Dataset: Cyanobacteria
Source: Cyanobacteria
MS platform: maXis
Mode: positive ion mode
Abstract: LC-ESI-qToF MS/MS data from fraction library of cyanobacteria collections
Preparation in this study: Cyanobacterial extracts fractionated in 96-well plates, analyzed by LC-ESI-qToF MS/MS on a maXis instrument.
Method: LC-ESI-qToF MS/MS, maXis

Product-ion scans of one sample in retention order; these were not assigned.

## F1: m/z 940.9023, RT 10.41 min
595.275	6
525.608	9
524.597	8
523.601	35
522.595	100
430.900	6
401.813	6
391.953	7
332.906	7
327.935	7
227.960	6
226.950	24
175.032	6
158.964	7

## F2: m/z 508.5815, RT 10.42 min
508.580	100
492.549	7
460.226	3
442.301	6
441.298	11
437.231	4
311.288	3
308.897	4
270.318	4
259.120	5
254.286	5
200.954	4
158.967	4
155.065	3

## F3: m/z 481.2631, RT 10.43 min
481.263	100
442.302	38
441.297	47
439.296	8
397.750	8
388.901	9
378.740	8
344.217	8
288.134	7
274.097	9
256.293	7
256.259	12
226.953	17
144.074	8

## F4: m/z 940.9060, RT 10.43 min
670.228	8
660.233	7
525.606	10
524.595	19
523.599	39
522.598	100
498.917	11
494.563	11
457.527	7
441.297	12
427.287	8
336.937	8
226.951	13
167.134	7

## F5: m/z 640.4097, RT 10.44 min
640.407	100
638.884	19
638.819	19
638.628	31
638.455	22
638.398	31
623.496	17
511.483	17
304.141	25
294.943	26
283.264	33
226.950	25
162.908	18
129.986	18

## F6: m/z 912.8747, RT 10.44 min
893.100	5
574.983	5
557.433	5
522.604	9
497.565	5
496.571	10
495.569	42
494.565	100
481.547	5
468.784	5
441.299	6
291.231	5
226.953	7
158.969	5

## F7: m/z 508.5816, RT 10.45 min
508.580	100
506.566	10
506.355	5
505.271	7
497.314	4
492.555	5
442.293	6
441.296	15
437.236	5
282.317	6
270.317	5
188.106	5
158.964	4
151.078	5

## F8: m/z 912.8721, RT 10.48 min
838.845	4
522.591	4
497.577	5
496.570	16
495.567	45
494.565	100
226.952	5
158.967	5

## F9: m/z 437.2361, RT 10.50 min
437.233	100
435.384	8
435.217	9
434.196	7
406.212	7
322.811	7
284.298	8
252.871	7
228.112	6
206.996	8
188.958	7
186.891	7
184.884	7
166.039	6

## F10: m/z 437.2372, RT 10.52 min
437.236	100
435.295	8
435.231	8
434.719	5
434.287	10
434.209	7
363.283	6
320.864	6
306.150	6
299.863	5
266.974	6
240.257	6
214.250	6
165.016	5

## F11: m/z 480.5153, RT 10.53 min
480.521	62
477.467	7
477.296	7
443.302	16
442.811	9
442.303	34
441.297	100
312.324	6
284.288	8
267.165	6
256.263	14
228.230	19
177.174	8
166.089	7

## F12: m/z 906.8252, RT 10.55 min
904.575	20
903.555	36
838.860	13
702.867	25
522.596	15
498.907	18
494.566	100
484.320	12
362.927	15
294.934	14
228.109	12
227.950	15
226.953	42
158.962	17

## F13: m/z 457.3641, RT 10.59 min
457.363	100
455.503	12
455.316	3
455.278	5
454.500	15
454.429	2
454.205	2
388.836	2
377.394	2
325.208	2
320.869	2
175.113	2
167.072	2
139.084	2

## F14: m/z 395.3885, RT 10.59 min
393.282	9
393.210	100
377.381	38
359.367	22
227.205	11
205.197	14
199.169	10
195.174	21
181.162	16
161.059	9
155.193	9
153.127	8
119.992	9
111.084	10

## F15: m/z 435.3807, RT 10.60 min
435.379	100
433.361	9
433.204	12
377.389	9
320.869	14
271.313	11
254.124	9
252.876	9
242.290	15
228.966	10
216.918	8
214.248	17
209.974	9
149.161	9

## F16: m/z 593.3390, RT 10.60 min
593.332	66
526.362	16
525.350	26
525.289	47
459.367	16
458.368	49
457.361	100
322.876	16
289.186	17
232.901	16
184.888	25
173.079	60
171.063	17
109.081	17

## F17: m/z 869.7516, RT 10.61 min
522.592	7
459.363	15
458.364	44
458.236	7
457.364	100
454.500	9
453.284	7
441.295	9
438.506	9
430.912	11
390.850	7
362.924	8
320.871	7
226.955	21

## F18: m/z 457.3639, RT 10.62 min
457.361	100
455.497	16
455.283	11
455.193	4
454.799	4
454.500	15
321.954	4
254.890	4
252.873	5
251.019	4
229.111	4
223.129	4
215.063	4
157.120	4

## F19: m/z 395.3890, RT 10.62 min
393.210	100
392.181	6
377.376	9
360.363	7
359.371	8
252.108	7
223.206	6
185.148	7
180.188	7
177.171	7
177.113	7
158.964	12
91.058	7
63.019	6

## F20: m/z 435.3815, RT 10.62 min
435.381	100
416.255	13
415.253	13
371.163	16
321.865	14
288.929	14
252.876	23
235.054	14
229.947	14
214.255	18
197.046	19
158.962	13
149.025	14
135.083	18

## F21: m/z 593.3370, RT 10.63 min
591.329	20
590.452	25
549.455	22
525.347	58
525.285	32
457.365	100
320.865	28
284.306	35
252.114	21
187.046	24
184.889	50
173.078	54
155.069	25
134.086	20

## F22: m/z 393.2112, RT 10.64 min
393.210	100
377.373	4
348.228	4
328.231	5
275.268	4
257.070	4
251.277	4
197.186	5
195.215	4
181.026	5
171.141	7
163.147	7
157.011	5
149.024	4

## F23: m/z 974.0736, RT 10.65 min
971.535	9
838.838	13
707.422	8
702.855	16
566.889	10
554.913	7
522.596	14
495.569	27
494.568	100
441.299	10
430.914	11
294.941	8
226.952	38
156.981	8

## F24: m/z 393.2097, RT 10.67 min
393.212	100
391.355	7
391.201	7
391.103	6
390.418	9
390.181	8
329.231	7
268.039	6
261.968	5
227.197	7
226.951	6
213.037	6
200.972	7
158.968	7

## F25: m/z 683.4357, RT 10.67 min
683.432	100
681.564	9
649.890	10
613.348	11
575.363	9
441.294	9
381.123	9
376.880	10
354.905	10
333.953	9
265.961	10
226.953	17
174.007	9
158.963	9

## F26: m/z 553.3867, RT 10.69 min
553.388	100
551.636	17
551.440	12
551.359	79
551.170	8
550.638	28
550.511	8
493.556	14
492.553	12
296.335	8
277.904	8
268.297	9
171.064	8
147.040	9

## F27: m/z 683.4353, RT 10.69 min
683.437	100
681.449	10
681.429	19
642.423	9
550.754	8
546.131	11
538.589	9
511.566	8
479.184	8
302.981	8
226.953	18
211.035	9
177.111	9
159.965	9

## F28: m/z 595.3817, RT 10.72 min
595.379	100
593.350	16
472.069	9
468.741	9
463.246	9
430.904	10
322.883	9
314.191	10
254.286	10
226.951	9
208.943	9
186.095	9
184.889	14
173.089	9

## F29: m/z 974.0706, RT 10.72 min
838.836	13
770.909	9
702.870	8
626.893	7
567.885	9
566.893	9
522.598	20
509.235	7
495.566	45
494.564	100
430.911	14
265.959	10
250.190	8
226.951	27

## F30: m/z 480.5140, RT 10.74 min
480.514	100
478.783	3
477.318	4
477.242	4
442.300	10
441.302	22
422.340	4
396.786	3
270.318	6
256.265	6
210.049	4
191.110	4
184.210	4
94.031	3

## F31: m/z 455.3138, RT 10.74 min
455.311	100
453.283	6
453.251	9
452.216	7
451.541	7
449.876	7
433.973	8
413.005	6
412.306	6
385.142	6
254.280	9
252.879	6
214.253	7
175.019	7

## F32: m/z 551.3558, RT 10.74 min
551.358	100
549.515	12
547.385	11
536.428	10
533.556	10
482.261	17
481.264	19
467.810	11
465.235	13
287.150	14
199.088	12
185.081	11
145.108	10
130.158	10

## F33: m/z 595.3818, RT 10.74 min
595.383	100
593.863	9
593.507	10
525.283	24
463.811	8
456.844	11
388.851	11
313.226	8
311.309	8
294.937	10
226.951	12
158.967	9
127.032	7
122.110	8

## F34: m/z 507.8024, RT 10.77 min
507.807	78
505.831	57
505.428	59
492.553	74
442.305	75
441.294	99
437.235	56
371.167	53
305.003	58
282.318	72
258.284	100
254.286	88
254.182	50
167.111	49

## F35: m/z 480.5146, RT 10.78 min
480.513	100
478.318	4
448.509	4
443.294	3
442.301	12
441.364	4
441.299	38
414.065	4
257.267	5
256.263	5
255.293	5
254.283	5
212.009	4
149.027	4

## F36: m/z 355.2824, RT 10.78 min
355.281	100
353.299	6
219.797	9
168.956	8
150.999	8

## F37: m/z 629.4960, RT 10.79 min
629.495	100
627.482	39
627.381	14
627.344	10
626.503	14
485.354	7
427.854	11
358.248	7
270.989	7
258.275	8
252.882	8
208.210	8
205.117	9
173.076	7

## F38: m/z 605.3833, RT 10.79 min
605.379	100
603.443	11
603.333	9
602.366	11
484.267	9
469.915	12
447.906	11
362.927	17
354.832	8
336.934	8
226.952	13
184.896	9
177.052	9
173.077	8

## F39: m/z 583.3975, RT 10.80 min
583.396	100
581.818	3
581.630	3
581.366	5
551.817	3
512.257	3
483.238	3
448.888	4
362.925	4
286.128	3
243.944	2
226.953	4
174.932	3
109.098	3

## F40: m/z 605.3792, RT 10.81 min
605.377	100
603.424	6
602.432	7
588.597	5
587.583	5
583.351	7
429.332	7
362.926	5
265.967	8
258.298	5
239.027	11
221.023	5
173.080	12
123.099	6

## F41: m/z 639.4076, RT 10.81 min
639.408	100
637.460	11
637.395	12
607.368	9
606.329	9
569.315	21
510.569	8
401.929	11
311.304	13
283.262	12
226.957	10
214.116	8
200.106	9
188.104	10

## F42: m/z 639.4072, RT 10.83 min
639.409	100
637.542	6
637.500	6
637.436	6
636.504	6
581.319	5
569.399	6
568.321	5
371.168	6
369.241	6
311.302	6
283.270	6
227.121	7
206.053	6

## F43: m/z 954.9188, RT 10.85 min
951.648	4
524.605	13
523.602	44
522.598	100
226.954	5

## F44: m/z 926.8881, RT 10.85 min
693.805	4
511.557	4
510.556	5
497.578	5
496.579	11
495.569	46
494.566	100
362.925	11
265.961	5
226.987	4
226.953	12
176.939	4

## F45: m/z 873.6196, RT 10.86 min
566.903	15
498.897	14
496.330	13
494.562	13
456.319	21
455.312	100
442.304	35
441.299	59
439.503	27
438.503	41
315.158	13
294.939	17
226.954	61
158.964	13

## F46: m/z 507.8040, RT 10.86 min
507.804	100
469.384	58
437.237	84
371.160	79
310.351	47
306.907	57
296.334	47
286.312	63
282.315	64
255.286	67
254.288	81
238.110	51
165.016	46
158.970	46

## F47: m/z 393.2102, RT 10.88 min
393.211	100
390.249	4
390.170	4
389.852	4
340.271	5
294.935	5
226.966	4
221.177	6
207.049	5
158.965	7

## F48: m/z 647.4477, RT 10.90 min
647.450	63
645.499	12
549.297	11
447.900	12
442.888	11
362.922	15
359.194	15
358.190	33
357.187	100
315.166	10
242.930	10
233.820	11
226.954	20
158.965	13

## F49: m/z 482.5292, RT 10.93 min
482.530	41
480.515	84
480.254	11
443.298	9
441.301	100
368.385	11
344.250	9
258.272	15
256.263	28
254.281	10
226.948	13
199.091	16
175.951	9
95.086	9

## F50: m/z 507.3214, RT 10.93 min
507.326	100
492.552	17
459.216	13
442.305	12
441.300	12
439.330	13
438.363	15
437.354	15
437.253	17
434.753	14
282.320	14
258.280	17
254.284	14
200.103	12

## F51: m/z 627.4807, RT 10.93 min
627.480	100
625.663	11
625.498	22
625.370	10
624.839	8
624.478	11
624.367	15
470.353	8
460.282	8
458.358	8
300.980	9
226.952	10
184.892	8
182.905	8

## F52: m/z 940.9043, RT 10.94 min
902.601	7
634.870	10
566.883	7
524.605	8
523.597	50
522.597	100
510.566	13
508.580	8
494.568	21
362.929	14
242.968	7
227.962	8
226.951	39
198.101	7

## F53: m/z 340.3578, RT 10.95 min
340.359	100
338.352	6
327.186	5
326.183	4
301.140	4
230.987	5
187.191	6
162.990	4
155.141	5
142.939	4
135.005	8
131.068	5
116.105	5

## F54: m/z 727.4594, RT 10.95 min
727.462	100
686.439	21
678.157	9
592.819	10
529.322	9
513.471	8
435.290	8
367.802	10
297.236	10
252.876	13
245.148	8
242.925	9
226.954	11
175.151	8

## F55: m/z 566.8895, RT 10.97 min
565.350	28
565.339	28
565.286	24
564.627	20
564.450	23
547.324	18
430.918	83
362.926	100
315.190	30
294.942	43
226.953	72
191.190	13
158.965	23
90.988	14

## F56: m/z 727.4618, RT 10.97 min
727.462	100
725.431	8
687.560	6
686.442	12
524.822	9
521.158	7
347.175	7
288.149	7
273.133	8
255.075	8
252.876	17
226.953	12
217.197	7
147.963	7

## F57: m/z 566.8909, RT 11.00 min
565.364	40
563.410	22
520.572	25
507.570	28
430.918	66
364.924	38
362.926	85
295.947	21
294.941	24
265.959	26
257.256	21
227.953	24
226.952	100
158.965	68

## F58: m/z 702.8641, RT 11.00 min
699.389	13
670.465	16
566.887	20
499.927	20
498.901	18
431.918	13
430.913	100
399.272	10
362.923	30
282.289	10
227.953	27
226.950	42
201.044	12
158.965	32

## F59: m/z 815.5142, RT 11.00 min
815.511	100
813.449	12
810.570	9
755.734	9
744.852	9
607.923	11
541.126	11
522.598	14
513.822	9
455.320	12
412.091	10
255.933	10
226.951	11
158.961	13

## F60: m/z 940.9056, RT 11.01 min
938.574	8
937.576	11
809.852	8
634.874	8
583.286	8
566.880	9
524.600	12
523.597	51
522.596	100
504.246	10
494.562	15
430.915	12
226.954	24
158.966	9

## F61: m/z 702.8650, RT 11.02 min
569.409	11
567.917	13
566.894	17
494.551	14
431.909	25
430.914	77
401.935	13
362.934	21
294.938	20
271.077	12
262.105	14
226.949	100
198.978	11
158.964	33

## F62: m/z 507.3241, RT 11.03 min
507.322	100
505.401	15
504.547	16
492.543	10
463.354	14
441.298	14
437.235	20
315.155	10
300.963	11
292.893	11
282.306	14
270.310	18
226.953	11
162.999	10

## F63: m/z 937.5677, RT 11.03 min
935.542	15
770.853	14
693.295	13
606.286	15
537.299	12
524.616	13
523.596	37
522.596	100
503.235	37
495.566	50
494.561	85
362.928	14
227.959	12
226.949	32

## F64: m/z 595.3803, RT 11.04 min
595.385	100
593.630	7
593.487	11
557.796	6
548.262	6
526.290	10
524.839	9
471.278	7
362.931	14
320.869	10
281.959	6
268.299	6
226.952	15
173.079	6

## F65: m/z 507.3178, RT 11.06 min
505.324	72
504.535	40
504.354	44
492.547	75
469.334	46
464.361	54
454.002	44
442.307	100
441.293	74
437.238	77
285.099	42
265.964	40
256.311	45
254.284	62

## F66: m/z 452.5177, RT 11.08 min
452.520	100
450.396	11
450.354	15
450.243	12
450.185	12
407.423	11
385.232	23
371.171	12
314.178	14
285.287	14
282.313	16
267.140	14
252.004	14
204.084	14

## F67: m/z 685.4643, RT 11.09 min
683.750	10
683.592	100
681.636	15
565.223	7
430.191	9
410.089	7
301.269	8
271.151	7
257.259	7
248.291	9
243.998	7
227.007	11
174.978	7
122.125	7

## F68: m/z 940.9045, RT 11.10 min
938.790	14
937.792	15
771.034	10
696.474	18
695.467	12
567.020	12
524.729	13
523.724	61
522.718	100
495.688	13
494.681	21
431.014	11
228.012	9
227.006	18

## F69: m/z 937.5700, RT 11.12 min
935.997	11
695.627	23
693.622	10
635.185	16
609.555	11
523.845	36
522.845	100
504.482	11
503.484	11
495.806	14
494.798	51
431.121	17
363.097	18
227.062	22

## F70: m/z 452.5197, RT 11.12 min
450.528	72
450.411	74
449.508	82
449.447	70
425.122	98
385.414	100
385.364	72
325.215	74
321.011	74
253.268	96
247.106	84
214.200	72
145.001	100

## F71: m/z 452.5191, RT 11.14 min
450.855	91
450.331	73
450.059	62
434.023	61
413.363	58
393.324	100
385.332	59
385.281	58
349.277	71
327.036	59
313.078	74
216.975	79
187.082	86
184.942	94

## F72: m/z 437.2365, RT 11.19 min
435.244	30
434.397	34
416.417	27
371.247	79
320.948	39
303.233	33
266.018	31
195.170	37
189.040	29
184.936	100
172.153	30
154.131	29

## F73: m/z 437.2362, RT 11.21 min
435.441	68
434.652	61
434.520	75
434.491	100
434.420	62
389.046	73
369.164	59
322.021	86
321.017	55
310.266	69
201.074	61
184.982	62
135.066	55
116.107	76

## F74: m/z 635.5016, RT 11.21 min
633.762	35
632.753	18
569.610	28
567.168	41
499.226	15
432.131	27
431.124	56
429.369	16
363.101	65
336.345	16
297.091	17
295.080	25
227.062	100
159.042	93

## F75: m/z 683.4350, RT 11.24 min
681.768	32
664.836	35
533.716	31
527.717	33
504.558	30
494.481	30
477.467	33
431.124	54
381.130	31
262.228	32
227.056	100
217.049	34
159.042	40
148.162	31

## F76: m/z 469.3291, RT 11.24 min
467.553	33
467.470	43
466.758	84
466.684	33
382.348	34
369.155	40
317.343	33
276.310	35
266.093	100
245.172	39
227.062	82
198.066	57
184.976	37
159.044	44

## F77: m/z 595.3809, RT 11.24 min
593.790	39
526.548	51
525.541	100
509.509	55
469.566	28
451.458	31
363.100	58
321.020	41
253.000	27
231.227	29
227.063	69
184.979	54
173.161	33
159.040	29

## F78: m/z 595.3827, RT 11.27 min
593.783	48
526.538	52
525.537	100
520.831	49
492.784	51
457.063	59
363.096	60
295.079	41
255.010	47
252.992	44
232.203	41
227.062	82
171.148	71
112.103	41

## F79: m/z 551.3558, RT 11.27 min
549.752	66
549.582	86
548.703	84
506.703	59
482.503	80
481.494	100
481.094	62
467.377	62
455.545	60
345.248	62
279.296	54
267.096	58
185.129	59
156.147	54

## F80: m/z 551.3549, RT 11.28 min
549.711	52
549.671	34
549.637	66
548.852	26
548.642	43
510.804	26
481.489	100
425.410	35
235.268	25
209.136	32
209.055	26
187.166	34
135.179	28
127.100	28

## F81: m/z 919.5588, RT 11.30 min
869.943	9
678.628	19
677.621	28
660.615	12
659.605	21
609.552	10
593.552	19
592.550	40
591.545	100
559.498	14
532.491	9
531.489	42
503.482	15
227.060	25

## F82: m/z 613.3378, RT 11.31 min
611.730	100
611.661	59
611.608	54
610.952	43
610.805	68
566.802	49
543.635	48
529.649	44
475.342	44
446.026	52
355.242	53
339.131	54
223.198	59
159.042	95

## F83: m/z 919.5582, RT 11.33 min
678.619	15
677.623	42
660.609	12
659.601	18
593.555	10
592.548	32
591.545	100
531.500	10
522.839	15
515.496	11
503.490	17
499.140	10
485.461	10
227.061	19

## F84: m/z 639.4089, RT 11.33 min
637.839	100
637.695	39
636.954	31
570.591	31
569.754	33
569.590	63
562.885	32
556.508	31
304.368	34
287.297	37
246.205	33
228.070	34
163.188	30
159.041	75

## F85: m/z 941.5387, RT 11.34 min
700.617	11
699.618	15
639.550	12
635.196	16
612.524	10
523.853	46
522.850	100
499.135	18
495.805	18
494.808	22
431.120	12
363.103	18
266.090	11
227.061	45

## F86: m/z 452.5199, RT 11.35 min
449.438	89
449.274	83
414.468	87
413.196	92
394.396	81
389.371	92
385.337	100
384.161	96
370.292	81
314.117	79
121.049	92
103.063	96

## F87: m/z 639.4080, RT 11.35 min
639.399	50
637.848	88
637.705	69
604.212	47
569.592	93
423.424	46
380.113	48
365.108	57
363.095	94
337.096	100
301.375	54
228.064	57
212.208	46
153.169	46

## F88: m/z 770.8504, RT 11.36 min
767.814	23
635.183	28
567.165	20
524.490	15
499.145	53
494.822	31
431.125	54
402.144	16
363.109	31
361.428	16
227.063	100
198.065	18
159.039	40
108.130	15

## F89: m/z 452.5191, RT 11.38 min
450.448	100
450.346	77
449.514	84
448.160	87
426.892	96
397.319	80
389.053	80
384.371	73
382.473	75
225.141	64
184.980	70
166.169	89

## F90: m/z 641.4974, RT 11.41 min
639.722	100
639.289	7
638.855	8
629.367	10
589.637	9
573.687	7
570.604	9
559.580	7
553.588	7
511.609	8
502.782	7
439.347	12
136.178	7
68.062	8

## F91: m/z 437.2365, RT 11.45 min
437.238	100
435.303	8
434.283	9
321.983	6
320.863	7
313.180	6
277.250	6
254.871	6
253.104	6
213.927	7
207.103	6
184.921	7
171.113	7
149.023	5
